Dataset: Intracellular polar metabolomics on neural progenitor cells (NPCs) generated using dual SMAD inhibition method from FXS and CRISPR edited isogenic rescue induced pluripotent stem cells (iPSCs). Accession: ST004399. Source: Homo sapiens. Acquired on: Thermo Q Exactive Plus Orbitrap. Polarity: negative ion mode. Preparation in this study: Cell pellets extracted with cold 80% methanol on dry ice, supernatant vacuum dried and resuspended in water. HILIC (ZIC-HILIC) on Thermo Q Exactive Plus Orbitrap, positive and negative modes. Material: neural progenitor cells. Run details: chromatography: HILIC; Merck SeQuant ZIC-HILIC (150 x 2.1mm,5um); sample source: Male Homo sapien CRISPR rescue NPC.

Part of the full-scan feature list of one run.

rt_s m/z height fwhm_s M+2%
8 147.030 1.7e5 32 -
8 180.077 1.0e5 32 -
8 214.109 8.1e4 9 -
9 97.003 1.8e5 6 -
9 140.045 1.6e5 7 -
9 137.046 1.2e5 6 -
9 84.019 9.9e4 4 -
9 126.030 9.6e4 6 -
9 187.073 8.3e4 12 -
9 174.041 8.0e4 13 -
14 215.093 7.2e4 29 -
15 123.066 9.8e4 13 -
15 94.982 7.0e4 10 -
17 95.060 8.8e4 43 -
24 115.029 9.4e4 38 -
24 162.959 7.1e4 20 -
24 216.052 7.0e4 19 -
27 130.050 1.0e5 98 -
30 175.025 7.0e4 14 -
31 124.059 7.5e4 10 -
31 116.958 7.4e4 20 -
31 152.038 7.2e4 17 -
32 137.046 1.2e5 10 -
32 106.036 1.1e5 14 -
32 149.054 1.0e5 62 -
32 125.071 9.7e4 27 -
32 155.045 9.3e4 12 -
32 187.073 9.1e4 14 -
32 154.061 8.9e4 13 -
32 99.924 7.8e4 53 -
32 123.066 7.7e4 13 -
32 139.039 7.2e4 20 -
34 160.070 8.1e4 16 -
40 76.003 4.9e5 6 -
40 94.003 4.0e5 9 -
40 97.003 2.3e5 4 -
40 115.014 2.2e5 6 -
40 94.040 2.0e5 12 -
40 100.998 1.8e5 6 -
40 79.029 1.6e5 19 -
40 135.038 1.1e5 4 -
40 189.041 1.1e5 97 -
40 160.070 8.8e4 6 -
40 146.046 7.9e4 19 -
40 139.014 7.8e4 9 -
40 124.059 7.4e4 13 -
40 192.077 7.3e4 26 -
40 163.050 7.2e4 6 -
40 189.089 7.0e4 7 -
40 256.084 7.0e4 6 -
44 147.055 1.1e5 125 -
44 153.066 8.7e4 25 -
44 119.043 8.2e4 14 -
45 92.974 8.2e4 62 -
45 118.926 7.3e4 35 -
48 157.013 8.3e4 66 -
48 148.039 8.1e4 20 -
48 134.972 7.2e4 16 -
50 215.093 7.1e4 22 -
51 171.077 7.9e4 46 -
51 152.038 7.4e4 40 -
53 135.038 7.2e4 27 -
54 76.003 3.3e5 13 -
54 94.003 2.5e5 19 -
54 115.014 1.5e5 16 -
54 100.998 1.5e5 17 -
54 123.030 1.1e5 33 -
54 201.089 1.1e5 33 -
54 79.029 1.1e5 16 -
54 106.043 9.2e4 7 -
54 190.061 9.0e4 68 -
54 187.081 8.5e4 29 -
54 73.016 7.9e4 13 -
54 148.070 7.3e4 14 -
54 126.030 7.1e4 14 -
56 84.027 1.6e5 19 -
56 121.003 1.0e5 22 -
56 186.041 7.4e4 43 -
56 157.086 7.3e4 43 -
58 144.019 7.7e4 29 -
58 160.070 7.1e4 20 -
60 172.070 1.4e5 64 -
60 94.040 1.2e5 12 -
60 123.066 1.0e5 6 -
60 218.104 1.0e5 46 -
60 95.060 1.0e5 19 -
60 115.029 9.8e4 25 -
60 158.054 9.8e4 20 -
60 106.036 9.7e4 20 -
60 106.043 9.0e4 7 -
60 187.098 8.4e4 25 -
60 93.044 8.0e4 29 -
60 146.046 7.7e4 42 -
60 121.059 7.4e4 20 -
60 127.014 7.3e4 13 -
60 220.083 7.1e4 12 -
60 138.055 7.0e4 45 -
60 106.037 7.0e4 6 -
61 104.024 1.4e5 17 -
61 149.082 8.0e4 19 -
63 217.073 8.3e4 78 -
63 119.043 8.0e4 14 -
63 94.976 7.9e4 69 -
63 141.029 7.6e4 25 -
63 175.025 7.5e4 14 -
63 125.071 7.0e4 16 -
64 90.026 8.4e4 58 -
67 72.992 1.4e5 141 -
67 187.073 8.9e4 36 -
69 152.034 1.0e5 49 -
70 139.039 7.5e4 16 -
71 133.991 7.6e4 45 -
79 79.956 1.7e5 79 -
79 155.035 1.5e5 78 -
79 115.029 1.2e5 4 -
79 172.051 9.8e4 12 -
79 135.038 8.8e4 9 -
80 154.983 1.1e5 58 -
81 220.101 8.4e4 15 -
81 157.086 7.0e4 20 -
81 155.045 7.0e4 38 -
81 125.071 6.9e4 10 -
83 122.043 7.4e4 12 -
83 174.041 7.3e4 32 -
86 84.019 1.1e5 16 -
86 123.066 8.5e4 12 -
86 126.030 8.0e4 20 -
86 186.041 7.7e4 25 -
86 164.057 7.6e4 6 -
86 123.901 7.4e4 58 -
87 106.048 7.7e4 19 -
87 127.003 7.4e4 85 -
90 174.961 7.4e4 13 -
92 107.037 1.8e5 10 -
93 103.998 7.4e4 30 -
94 162.959 8.0e4 48 -
94 164.065 8.0e4 10 -
94 103.002 7.0e4 10 -
96 76.003 3.9e5 12 -
96 100.998 1.4e5 13 -
96 115.014 1.3e5 19 -
96 84.019 1.3e5 10 -
96 141.066 9.9e4 92 -
96 76.987 9.8e4 6 -
96 137.046 9.6e4 29 -
96 170.046 8.6e4 32 -
96 79.029 8.4e4 13 -
96 164.057 8.0e4 9 -
96 154.061 7.7e4 27 -
96 126.030 7.6e4 10 -
96 125.071 7.2e4 14 -
97 123.066 8.5e4 13 -
97 187.098 8.1e4 23 -
97 149.054 7.8e4 9 -
97 149.082 7.4e4 16 -
97 139.014 7.0e4 19 -
100 97.003 1.7e5 13 -
100 100.003 1.1e5 10 -
100 92.032 9.3e4 33 -
100 106.036 9.0e4 13 -
100 119.043 8.3e4 22 -
100 144.019 8.1e4 23 -
100 127.039 7.6e4 17 -
100 121.059 7.3e4 30 -
102 217.073 8.2e4 29 -
102 139.039 7.6e4 30 -
103 218.068 1.1e5 45 -
103 115.029 1.0e5 23 -
105 136.990 7.8e4 10 -
106 745.504 5.1e5 7 -
106 771.519 5.0e5 7 -
106 799.551 3.4e5 9 -
106 797.535 2.2e5 9 -
106 85.950 1.1e5 7 -
106 795.520 1.1e5 6 -
106 743.489 9.3e4 6 -
106 769.504 7.2e4 6 -
107 883.536 5.8e5 9 -
107 810.530 2.6e5 9 -
107 812.546 2.4e5 9 -
107 838.561 1.8e5 7 -
107 784.515 1.5e5 7 -
107 190.061 8.2e4 7 -
108 421.227 2.6e5 7 -
109 788.545 6.7e5 11 -
109 887.565 5.9e5 9 -
109 861.551 4.1e5 9 -
109 760.515 3.9e5 11 -
109 758.499 2.5e5 10 -
109 393.769 1.9e5 6 -
109 814.561 1.4e5 9 -
109 138.055 7.0e4 22 -
109 392.761 4.0e5 7 -
109 485.283 3.5e5 7 5
109 379.753 1.2e5 7 -
109 279.164 1.1e5 7 -
109 365.343 9.4e4 7 -
109 333.171 8.2e4 9 -
109 564.345 8.0e4 9 -
109 291.200 7.5e4 11 -
109 405.769 7.4e4 7 -
110 764.525 2.6e5 11 -
110 766.539 2.1e5 6 -
110 473.283 2.0e5 10 -
110 722.514 2.0e5 16 -
110 859.535 1.8e5 10 -
110 833.520 1.5e5 9 -
110 596.335 1.3e5 10 -
110 277.185 1.1e5 10 -
110 580.340 1.0e5 10 -
110 751.549 8.3e4 6 -
110 312.291 7.5e4 11 -
111 277.145 1.4e5 8 -
111 342.247 1.3e5 7 -
111 311.296 1.2e5 10 -
111 368.263 8.1e4 9 -
112 429.374 3.9e5 11 -
112 740.525 2.0e5 14 -
112 255.222 1.4e5 10 -
112 223.028 1.2e5 16 -
112 154.983 9.7e4 42 -
112 119.043 9.4e4 7 -
112 313.079 8.1e4 10 -
112 536.505 3.1e5 9 -
112 305.249 1.5e5 14 -
112 309.280 9.2e4 10 -
112 378.746 8.5e4 9 -
113 742.541 7.9e5 20 -
113 714.509 3.4e5 17 -
113 716.525 2.0e5 26 -
113 279.233 1.9e5 13 -
113 269.249 1.8e5 9 -
113 509.289 1.6e5 11 -
113 239.060 1.6e5 14 -
113 269.131 1.3e5 9 -
113 750.546 1.3e5 19 -
113 388.155 1.2e5 8 -
113 724.529 1.0e5 14 -
113 130.050 8.2e4 14 -
113 307.264 7.9e4 13 -
113 447.134 5.6e5 9 -
113 303.233 1.6e5 10 -
115 253.217 4.6e5 17 -
115 76.003 2.7e5 9 -
115 790.524 2.4e5 16 -
115 155.035 1.7e5 36 -
115 104.024 1.3e5 9 -
115 700.501 1.3e5 23 -
115 229.054 1.3e5 7 -
115 158.054 1.1e5 30 -
115 100.003 1.0e5 13 -
115 146.046 9.3e4 16 -
115 123.030 7.8e4 43 -
115 242.220 7.5e4 11 -
115 295.228 7.2e4 19 -
115 671.467 5.3e5 15 -
115 269.212 3.4e5 11 -
115 297.244 3.0e5 13 -
115 688.493 1.1e5 17 -
116 844.572 3.4e5 17 -
116 78.958 1.3e5 29 -
116 816.541 1.1e5 9 -
116 870.588 9.8e4 13 -
116 804.577 8.5e4 14 -
116 241.217 3.9e5 11 -
116 236.096 2.7e5 8 -
116 299.259 2.1e5 11 -
116 697.482 1.6e5 17 -
116 689.475 1.4e5 13 -
116 355.168 1.4e5 13 -
116 669.451 7.6e4 14 -
116 445.273 7.4e4 17 -
116 619.435 7.0e4 20 -
117 293.176 5.4e5 13 -
117 645.451 4.0e5 16 -
117 213.185 3.0e5 11 -
117 766.526 2.8e5 14 -
117 699.497 2.6e5 20 -
117 744.553 1.4e5 26 -
117 239.201 1.3e5 9 -
117 791.527 1.1e5 11 -
117 225.186 1.0e5 11 -
117 806.593 9.9e4 26 -
117 730.540 8.5e4 9 -
117 91.176 8.4e4 17 -
117 725.512 7.5e4 10 -
117 248.581 7.0e4 11 -
118 673.482 6.0e5 23 -
118 244.138 8.2e4 7 -
118 675.487 7.8e4 24 -
118 419.257 7.5e4 19 -
118 233.154 7.1e4 10 -
119 205.159 7.0e5 13 -
119 197.154 2.1e5 10 -
119 249.149 1.4e5 14 -
119 700.529 1.1e5 26 -
119 263.142 9.4e4 9 -
119 254.221 8.9e4 15 -
119 195.138 8.6e4 7 -
119 188.038 7.7e4 9 -
119 269.140 3.9e5 9 -
119 271.228 3.0e5 11 -
119 385.179 1.3e5 9 -
119 643.435 1.0e5 16 -
120 794.554 3.0e5 24 -
120 674.485 2.4e5 23 -
120 183.138 9.3e4 10 -
120 96.044 8.9e4 27 -
120 241.181 8.5e4 11 -
120 239.129 7.6e4 14 -
120 157.086 7.3e4 9 -
121 265.108 1.2e5 10 -
121 265.157 8.7e4 10 -
122 211.133 5.1e5 10 -
122 185.154 3.3e5 11 -
122 134.894 1.2e5 21 -
122 126.027 9.9e4 33 -
122 139.039 9.0e4 29 -
122 313.239 8.3e4 20 -
122 530.326 2.9e5 11 -
122 362.172 1.6e5 9 -
123 763.562 4.3e5 24 -
123 209.154 3.4e5 9 -
123 90.026 1.1e5 7 -
123 207.138 1.0e5 16 -
123 285.207 7.4e4 16 -
123 524.300 2.6e5 10 19
123 528.310 1.9e5 10 -
123 647.466 7.3e4 29 -
123 417.156 7.1e4 10 -
125 253.145 4.7e5 9 -
125 522.284 2.8e5 10 -
125 462.300 2.8e5 10 -
125 169.122 9.3e4 13 -
125 199.133 9.3e4 26 -
125 717.528 8.0e4 6 -
125 616.472 3.6e5 19 -
125 365.139 3.2e5 13 -
125 506.326 1.7e5 12 -
125 329.190 1.6e5 9 -
125 599.321 1.5e5 14 -
125 597.305 1.3e5 13 -
125 504.311 9.1e4 13 -
125 642.488 7.0e4 20 -
126 502.295 3.5e5 11 -
126 464.315 1.8e5 11 -
126 480.311 2.7e5 11 -
128 165.040 2.8e5 29 -
128 893.498 1.7e5 11 -
128 215.093 1.2e5 7 -
128 182.046 1.2e5 14 -
128 172.070 1.2e5 19 -
128 476.279 1.1e5 13 -
128 172.051 1.1e5 20 -
128 213.149 1.1e5 10 -
128 201.089 1.0e5 16 -
128 96.983 9.7e4 21 -
128 190.061 9.6e4 6 -
128 158.054 9.4e4 16 -
128 218.068 9.4e4 7 -
128 106.036 8.6e4 17 -
128 937.525 7.7e4 10 -
128 135.038 7.2e4 11 -
129 221.082 5.7e5 7 -
129 452.279 5.5e5 10 4
129 155.107 3.9e5 9 -
129 805.446 3.2e5 10 -
129 436.284 2.5e5 10 -
129 223.110 1.3e5 9 -
129 221.094 9.4e4 9 -
129 721.424 9.2e4 7 -
129 105.018 9.0e4 23 -
129 582.342 2.7e5 10 -
129 677.397 1.7e5 11 10
130 177.091 4.1e5 9 -
130 761.419 3.1e5 11 -
130 849.472 2.7e5 11 -
130 450.263 2.6e5 9 -
130 84.027 9.6e4 29 -
130 119.049 9.5e4 9 -
130 155.070 9.3e4 10 -
131 556.326 3.8e5 10 -
131 409.236 2.0e5 11 -
131 435.252 1.5e5 11 -
132 673.366 3.5e5 10 -
132 717.393 2.9e5 11 -
132 115.014 1.3e5 10 -
132 104.024 1.3e5 11 -
132 159.102 1.2e5 14 -
132 97.003 9.7e4 11 -
132 137.071 7.8e4 7 -
132 629.340 1.8e5 11 9
132 617.475 1.3e5 26 -
132 633.371 9.1e4 11 -
132 554.310 7.7e4 11 -
133 248.096 1.2e5 8 -
133 557.330 1.1e5 13 -
133 141.091 8.8e4 21 -
133 585.313 7.7e4 11 -
133 674.369 1.1e5 13 -
